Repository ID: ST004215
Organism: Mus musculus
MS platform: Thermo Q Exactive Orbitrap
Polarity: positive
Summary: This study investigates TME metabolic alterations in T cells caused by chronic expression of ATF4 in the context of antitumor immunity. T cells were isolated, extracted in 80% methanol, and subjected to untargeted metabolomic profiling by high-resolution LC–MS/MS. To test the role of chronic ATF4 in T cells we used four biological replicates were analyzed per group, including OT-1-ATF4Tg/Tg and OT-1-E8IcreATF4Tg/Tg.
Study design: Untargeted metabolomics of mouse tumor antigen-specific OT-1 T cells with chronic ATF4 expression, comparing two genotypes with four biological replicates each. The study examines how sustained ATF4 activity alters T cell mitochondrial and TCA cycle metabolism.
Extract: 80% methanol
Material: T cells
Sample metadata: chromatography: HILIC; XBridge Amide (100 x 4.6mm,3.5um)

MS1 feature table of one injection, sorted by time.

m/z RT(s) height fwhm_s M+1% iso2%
372.2225 220 2.7e5 8 - -
416.2490 220 1.9e5 8 - -
810.6768 220 1.8e5 12 58 -
862.6305 220 1.6e5 7 - -
846.5389 220 1.5e5 7 - -
393.1520 220 1.4e5 7 - -
372.3469 220 1.1e5 7 - -
784.6621 220 1.0e5 12 77 -
265.1434 220 9.6e4 7 - -
242.1498 220 6.8e4 39 - -
193.1437 220 5.4e4 7 - -
86.9512 221 4.1e5 5 - -
299.1615 221 2.6e5 8 - -
864.6462 221 2.5e5 7 40 -
822.6348 221 2.4e5 12 52 -
774.5427 221 2.2e5 7 - -
86.9498 221 2.1e5 7 - -
778.5359 221 1.6e5 10 - -
198.0527 221 1.1e5 10 - -
90.0645 221 1.1e5 7 - -
812.6924 221 1.1e5 8 - -
83.0626 221 9.6e4 29 - -
87.2859 221 9.0e4 7 - -
754.5356 223 4.8e5 8 48 -
776.5574 223 3.8e5 7 60 -
87.3976 223 3.1e5 8 - -
87.5106 223 3.0e5 7 - -
87.1752 223 2.3e5 5 - -
798.5971 223 2.3e5 8 60 -
824.6503 223 2.2e5 7 - -
824.5548 223 2.2e5 8 - -
742.5727 223 1.7e5 10 - -
87.5092 223 1.6e5 7 - -
87.1739 223 1.0e5 7 - -
344.3158 223 1.0e5 7 - -
141.0658 223 4.3e4 31 - -
798.5387 225 4.1e5 7 - -
84.6185 225 4.1e5 8 - -
84.2831 225 3.6e5 7 - -
770.5082 225 3.3e5 7 - -
84.3960 225 3.1e5 7 - -
778.5727 225 2.6e5 8 47 -
790.5392 225 2.2e5 7 - -
728.5212 225 2.1e5 7 - -
796.5240 225 1.9e5 7 - -
82.9552 225 1.9e5 7 - -
716.5580 225 1.7e5 8 - -
84.7314 225 1.4e5 7 - -
866.6606 225 1.1e5 10 - -
190.1445 225 1.1e5 7 - -
83.0660 225 8.8e4 8 - -
82.9540 225 8.5e4 7 - -
212.1645 225 7.5e4 20 - -
774.6343 226 4.3e5 8 50 -
796.5821 226 4.0e5 13 52 -
81.5040 226 3.3e5 7 - -
156.1383 226 2.8e5 8 - -
800.6138 226 2.6e5 10 58 -
87.6231 226 2.3e5 8 - -
738.5063 226 1.7e5 7 - -
78.2793 226 1.6e5 8 - -
272.1858 226 1.1e5 15 - -
386.2385 226 8.9e4 12 - -
174.1317 226 6.5e4 8 - -
151.0866 226 4.7e4 33 - -
152.0540 226 4.3e4 39 - -
674.5099 228 2.8e5 5 - -
702.5055 228 2.7e5 7 - -
78.5021 228 2.6e5 7 - -
780.5874 228 2.3e5 10 - -
78.6147 228 2.2e5 7 - -
690.5055 230 3.9e5 7 34 -
338.1419 230 3.2e5 7 - -
676.4892 230 3.2e5 7 - -
776.5788 230 2.4e5 5 - -
816.6449 230 2.3e5 10 61 -
730.5718 230 1.7e5 23 - -
233.1172 230 1.2e5 10 - -
650.4746 230 1.0e5 8 - -
341.3969 231 4.7e5 5 - -
368.4248 231 4.7e5 5 - -
482.3244 231 4.6e5 7 - -
331.2046 231 4.4e5 5 - -
454.2927 231 4.2e5 5 - -
790.5600 231 3.8e5 5 49 -
629.3136 231 3.8e5 7 41 -
258.2427 231 3.4e5 5 - -
675.5417 231 3.4e5 7 - -
762.5287 231 3.4e5 5 - -
876.5575 231 3.0e5 13 - -
517.3307 231 3.0e5 5 - -
480.3082 231 3.0e5 5 - -
328.3207 231 3.0e5 10 - -
508.3760 231 2.9e5 5 - -
438.2976 231 2.8e5 7 - -
731.6055 231 2.6e5 5 - -
226.1801 231 2.5e5 7 - -
696.4358 231 2.3e5 5 - -
327.2009 231 2.2e5 20 - -
508.3037 231 2.2e5 7 - -
788.5409 231 2.2e5 10 - -
880.5891 231 2.0e5 7 - -
689.5575 231 2.0e5 5 - -
854.5716 231 1.7e5 5 - -
270.1547 231 1.7e5 8 - -
330.3363 231 1.7e5 5 - -
491.2892 231 1.6e5 5 - -
403.2367 231 1.6e5 5 - -
838.5582 231 1.5e5 8 - -
787.6636 231 1.5e5 7 - -
839.5596 231 1.5e5 10 - -
278.2325 231 1.4e5 7 - -
511.2151 231 1.4e5 8 - -
556.3033 231 1.3e5 8 - -
878.5682 231 1.3e5 8 - -
506.3170 231 1.3e5 7 - -
638.3996 231 1.2e5 5 - -
740.4627 231 1.1e5 7 - -
652.2437 231 9.6e4 7 - -
467.1887 233 2.4e5 7 - -
423.1626 233 2.3e5 8 - -
379.1365 233 1.6e5 8 - -
558.3188 233 1.5e5 7 - -
230.1750 235 2.0e5 10 - -
206.0774 236 1.7e5 30 - -
225.0720 236 7.1e4 32 - -
812.6973 238 8.0e4 29 - -
700.5704 238 7.1e4 12 - -
291.0839 238 5.6e4 13 - -
700.5263 240 6.0e4 22 - -
771.6054 240 3.6e4 17 - -
650.6436 241 9.4e4 24 - -
744.4937 241 6.3e4 12 - -
279.1025 241 5.9e4 51 - -
142.0863 241 4.7e4 46 - -
749.5830 241 4.7e4 20 - -
355.4127 241 4.1e4 22 - -
680.4787 241 4.1e4 12 - -
358.2274 243 7.2e4 12 - -
772.5221 243 5.8e4 20 - -
728.5567 243 5.3e4 22 - -
796.5239 243 3.8e4 12 - -
734.4970 243 3.5e4 10 - -
799.5419 245 7.9e4 18 - -
302.2437 245 7.7e4 27 - -
66.0340 245 6.0e4 108 - -
781.5906 245 5.6e4 25 - -
174.1318 245 5.2e4 27 - -
195.1130 245 4.2e4 13 - -
126.0660 245 3.5e4 158 - -
322.1340 246 2.1e5 37 - -
323.1284 246 8.4e4 44 - -
284.1784 246 6.6e4 24 - -
350.1862 246 4.9e4 27 - -
183.0615 246 4.5e4 30 - -
840.6408 246 4.0e4 12 - -
722.5947 246 4.0e4 15 - -
61.0286 246 3.7e4 20 - -
241.0495 248 9.0e4 35 - -
760.6101 248 7.0e4 12 - -
749.5285 248 6.2e4 24 - -
776.5561 248 5.3e4 20 - -
797.6222 248 4.8e4 15 - -
288.2280 248 4.3e4 19 - -
179.1179 248 3.9e4 24 - -
300.1833 248 3.6e4 19 - -
147.1621 248 3.2e4 22 - -
166.0516 250 4.2e4 20 - -
218.1386 251 3.3e4 19 - -
187.1440 251 2.0e4 12 - -
225.0295 253 4.9e4 22 - -
866.6587 253 3.5e4 20 - -
414.2150 255 4.0e5 5 23 12
305.1568 255 3.4e5 39 - -
376.2586 255 3.1e5 7 - -
434.3124 255 2.9e5 5 - -
261.1306 255 2.4e5 44 - -
139.9146 255 1.9e5 27 - -
404.2066 255 1.7e5 7 - -
222.0549 255 1.6e5 37 - -
206.1386 255 1.3e5 43 - -
123.9408 255 1.1e5 27 - -
398.2409 255 1.0e5 10 - -
216.1593 255 9.5e4 19 - -
648.6275 255 7.2e4 25 41 -
184.1080 255 6.1e4 75 - -
127.1231 255 5.3e4 20 - -
791.6239 255 4.9e4 22 - -
274.2122 255 4.7e4 24 - -
651.6469 255 4.2e4 14 - -
842.6603 255 3.9e4 22 - -
118.0817 255 3.8e4 26 - -
460.2387 255 3.7e4 24 - -
203.2231 255 3.4e4 19 - -
166.0787 255 3.3e4 21 - -
274.1648 255 3.2e4 27 - -
504.2649 255 3.2e4 10 - -
227.1753 255 2.7e4 26 - -
212.1492 256 2.8e5 42 9 -
151.0964 256 2.2e5 41 - -
132.0970 256 1.7e5 27 - -
147.1684 256 1.6e5 39 - -
168.1230 256 1.5e5 44 - -
198.2090 256 1.4e5 17 - -
138.0913 256 1.3e5 109 - -
129.1387 256 8.3e4 39 - -
132.0844 256 5.2e4 30 - -
198.1488 256 4.4e4 19 - -
119.0833 256 2.0e4 15 - -
118.0905 258 3.6e4 25 - -
132.0970 260 2.0e5 17 - -
240.8660 260 6.2e4 19 - -
141.9128 262 3.2e4 19 - -
208.9183 262 2.3e4 7 - -
101.0709 263 9.6e4 117 - -
196.1260 263 6.3e4 42 - -
231.1239 263 6.3e4 36 - -
224.8922 263 5.7e4 22 - -
360.2013 263 3.0e4 24 - -
262.1341 263 1.8e4 12 - -
220.1330 263 1.6e4 10 - -
132.0968 265 1.7e5 14 - -
126.0742 265 4.9e4 31 - -
132.1102 265 4.2e4 56 - -
234.0817 265 2.9e4 38 - -
132.1203 267 3.3e4 19 - -
152.1068 268 1.6e4 21 - -
278.1080 270 8.6e4 51 - -
233.0784 272 3.8e5 44 - -
217.1045 272 1.9e5 46 - -
173.0783 272 1.1e5 38 - -
60.0640 272 2.1e4 31 - -
121.0688 272 1.8e4 17 - -
414.2147 274 3.4e5 16 21 -
189.0522 274 2.1e5 36 - -
404.2063 274 1.0e5 10 - -
198.9557 274 3.6e4 31 - -
435.3155 274 3.6e4 10 - -
235.0766 274 2.6e4 24 - -
158.8431 274 2.3e4 28 - -
182.9817 274 2.1e4 35 - -
134.0711 274 2.1e4 45 - -
163.0267 274 2.0e4 14 - -
161.1072 274 1.8e4 40 - -
293.0993 274 1.6e4 12 - -
156.8452 275 2.0e4 21 - -
228.2319 275 1.8e4 38 - -
191.0504 275 1.7e4 12 - -
524.5762 277 1.0e5 58 44 -
123.0844 277 5.5e4 155 - -
187.1440 277 1.8e4 40 - -
129.0739 277 1.6e4 9 - -
191.1541 280 3.6e4 33 - -
136.0867 280 1.8e4 17 - -
132.0967 282 1.6e5 33 - -
118.0819 282 4.1e4 41 - -
118.0919 282 2.1e4 10 - -
154.0973 284 3.5e4 77 - -
254.1605 284 3.3e4 84 - -
132.1149 284 1.6e4 21 - -
123.0791 286 4.7e4 102 - -
118.0905 286 4.2e4 105 - -
146.1174 286 2.5e4 71 - -
121.0647 287 5.1e4 151 - -
259.1762 287 4.2e4 76 - -
104.1069 289 2.3e5 21 - -
138.1023 289 5.1e4 136 - -
193.1446 289 3.2e4 29 - -
355.4121 289 3.0e4 35 - -
140.0683 289 2.8e4 84 - -
194.0923 289 2.2e4 85 - -
210.1235 289 1.7e4 36 - -
758.6021 289 1.7e4 17 - -
192.1017 289 1.6e4 43 - -
81.9878 291 1.2e5 141 - -
95.0239 291 5.8e4 158 - -
197.0919 291 1.9e4 26 - -
204.9668 291 1.8e4 19 - -
838.5294 293 2.3e4 14 - -
144.9819 293 1.9e4 69 - -
103.1230 293 1.6e4 19 - -
372.2427 294 5.6e4 19 39 -
228.1340 294 3.8e4 115 - -
173.1396 294 3.1e4 74 - -
116.1070 294 1.7e4 19 - -
298.3463 296 1.3e5 28 - -
324.2428 296 1.3e5 17 - -
181.1082 296 2.7e4 81 - -
875.4840 296 2.4e4 24 - -
196.1636 296 2.4e4 33 - -
198.1236 296 2.0e4 77 - -
115.1229 296 2.0e4 22 - -
837.5283 298 6.0e4 24 - -
242.1496 298 5.7e4 112 - -
336.1924 298 2.1e4 100 - -
393.1154 298 1.7e4 28 - -
100.0393 299 2.9e4 167 - -
245.1282 299 2.7e4 91 - -
240.1340 299 2.5e4 53 - -
183.1490 299 1.8e4 34 - -
155.1541 299 1.7e4 19 - -
552.6077 301 1.5e5 46 42 -
393.1458 301 4.0e4 17 - -
236.1220 301 3.8e4 93 - -
276.1339 301 3.6e4 210 - -
325.2466 301 2.8e4 17 - -
261.1232 301 2.6e4 76 - -
205.0970 301 2.1e4 41 - -
132.1427 301 1.9e4 45 - -
242.1747 301 1.9e4 33 - -
121.0687 301 1.9e4 22 - -
159.0997 301 1.7e4 36 - -
215.1025 301 1.6e4 17 - -
216.1227 301 1.6e4 12 - -
195.1603 303 2.1e5 57 - -
703.5723 303 6.7e4 26 46 -
131.1293 303 6.3e4 100 - -
278.2322 303 4.2e4 31 - -
226.1547 303 3.8e4 126 - -
841.5738 303 3.4e4 28 - -
99.0553 303 3.2e4 84 - -
788.5404 303 2.9e4 34 - -
785.3361 303 2.7e4 28 - -
137.0650 303 2.2e4 57 - -
186.0872 303 2.2e4 27 - -
227.0589 303 2.2e4 14 - -
229.1180 303 1.9e4 19 - -
152.0817 303 1.7e4 62 - -
105.0423 305 4.7e5 87 - -
431.1285 305 1.7e5 28 21 -
192.1594 305 1.1e5 65 - -
205.1697 305 8.4e4 36 - -
550.6283 305 7.0e4 21 37 -
132.0846 305 4.9e4 15 - -
150.0758 305 4.9e4 155 - -
207.0875 305 4.6e4 114 - -
132.1119 305 3.1e4 50 - -
768.4221 305 2.9e4 16 - -
82.0417 305 2.8e4 164 - -
140.0816 305 2.4e4 136 - -
186.1123 305 1.8e4 15 - -
219.1855 305 1.7e4 17 - -
451.2259 306 3.6e5 31 21 -
360.3619 306 9.7e4 10 - -
231.1429 306 7.9e4 107 - -
415.1548 306 7.7e4 29 - -
393.1993 306 4.3e4 33 - -
272.1502 306 3.7e4 111 - -
836.5381 306 2.5e4 28 - -
792.5595 306 2.3e4 22 - -
707.5382 306 2.3e4 22 - -
814.5553 306 2.2e4 19 - -
453.1105 306 2.0e4 14 - -
840.5718 308 5.7e4 36 - -
251.1500 308 3.1e4 72 - -
787.6655 308 2.7e4 29 - -
812.5408 308 2.3e4 31 - -
316.9197 308 2.2e4 83 - -
437.1384 308 2.1e4 10 - -
368.4245 310 2.2e5 17 27 -
332.3306 310 2.0e5 10 27 -
138.0661 310 6.3e4 204 - -
495.5685 310 1.8e4 19 - -
815.6959 312 3.2e4 36 - -
362.7584 312 3.1e4 19 - -
522.5355 312 2.9e4 12 - -
136.0215 312 2.2e4 74 - -
138.0547 312 1.7e4 83 - -
118.0826 313 3.2e4 24 - -
205.1545 315 3.9e5 26 11 -
304.2994 315 2.0e5 10 32 -
762.5254 315 5.9e4 21 38 -
494.5652 315 4.1e4 26 - -
174.1319 315 3.4e4 10 - -
337.1253 315 1.9e4 22 - -
154.0609 315 1.7e4 12 - -
81.0528 315 1.7e4 12 - -
790.5569 317 1.6e5 24 42 -
659.5821 317 9.2e4 7 - -
365.1570 317 8.2e4 10 - -
409.1832 317 7.0e4 7 - -
715.6442 317 6.7e4 12 - -
676.4946 317 6.7e4 9 - -
466.4729 317 5.2e4 9 - -
354.3724 317 5.2e4 9 - -
67.0292 317 5.0e4 153 - -
294.1962 317 4.7e4 10 - -
880.5886 317 4.5e4 22 - -
404.2064 317 4.4e4 14 - -
288.2530 317 3.8e4 24 - -
328.2844 317 3.7e4 10 - -
882.6031 317 3.5e4 26 56 -
156.0420 317 3.3e4 50 - -
854.5715 317 3.2e4 21 - -
319.1658 317 2.9e4 31 - -
150.9766 317 2.7e4 104 - -
704.5217 317 2.6e4 28 - -
338.1606 317 2.3e4 50 - -
307.2164 318 9.3e4 10 20 -
166.0831 318 7.5e4 29 - -
